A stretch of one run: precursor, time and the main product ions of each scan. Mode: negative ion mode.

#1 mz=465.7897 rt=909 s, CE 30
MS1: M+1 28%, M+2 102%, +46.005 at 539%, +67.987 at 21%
ABUNDANT (30-100%): 146.9603; 174.9558 | LESS ABUNDANT (10-30%): 146.9382 | LOW ABUNDANCE (0-10%): 74.0113; 168.0876; 320.8867; 334.3144; 447.6646

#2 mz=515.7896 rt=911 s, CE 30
ABUNDANT (30-100%): 62.0892; 84.1198; 116.9881; 118.9595; 124.0929; 213.1422

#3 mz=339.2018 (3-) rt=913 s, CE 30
ABUNDANT (30-100%): 146.9379; 339.2012 | LESS ABUNDANT (10-30%): 91.5728; 91.5782; 102.9476; 103.9186; 190.9283 | LOW ABUNDANCE (0-10%): 80.5662; 90.9322; 126.1585; 356.4618; 383.7438; 456.1414; 938.3577

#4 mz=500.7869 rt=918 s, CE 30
ABUNDANT (30-100%): 56.5137; 63.5276; 80.2286; 90.8788; 91.5730; 91.5789; 149.0879; 250.3670; 420.3980

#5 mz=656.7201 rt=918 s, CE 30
ABUNDANT (30-100%): 52.9077; 61.0877; 141.1423; 230.0292

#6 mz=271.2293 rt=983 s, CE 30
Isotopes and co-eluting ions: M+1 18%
ABUNDANT (30-100%): 225.2230; 271.2291 | LOW ABUNDANCE (0-10%): 88.0435; 183.9135; 226.2272; 254.2463

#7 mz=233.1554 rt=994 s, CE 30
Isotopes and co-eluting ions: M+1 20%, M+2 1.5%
ABUNDANT (30-100%): 233.1551 | LOW ABUNDANCE (0-10%): 52.9314; 59.9650; 85.9288; 96.9586; 100.9248; 100.9525; 101.9236; 103.9192; 103.9398; 115.9197; 116.9197; 214.9133; 229.9109

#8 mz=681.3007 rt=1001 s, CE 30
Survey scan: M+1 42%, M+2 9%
ABUNDANT (30-100%): 78.9580; 681.3013 | LESS ABUNDANT (10-30%): 80.9348; 81.0999; 85.8661; 447.1396; 515.6871; 580.4801; 643.0718; 653.3030; 654.3148

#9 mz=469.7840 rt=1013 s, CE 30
ABUNDANT (30-100%): 59.9849; 116.8922; 123.8848; 149.1790; 247.1086; 297.0291; 347.0284; 364.0790

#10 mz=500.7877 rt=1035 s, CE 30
ABUNDANT (30-100%): 75.9237; 76.0745; 78.9947; 82.0019; 102.9476; 103.9192; 146.9386

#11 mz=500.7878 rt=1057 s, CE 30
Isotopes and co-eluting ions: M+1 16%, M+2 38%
ABUNDANT (30-100%): 64.0183; 125.0845; 159.1497; 203.1644; 231.9398; 277.7570; 279.9157; 346.1900; 351.3721; 459.8964

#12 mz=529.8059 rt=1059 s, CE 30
ABUNDANT (30-100%): 81.0591; 90.1253; 119.9161; 133.0262; 214.1504; 409.8514; 416.4748

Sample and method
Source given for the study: Reticulitermes speratus
Instrument: Q Exactive
Run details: tissue: Queen food; isolate: QF_MT548; organism: Reticulitermes speratus
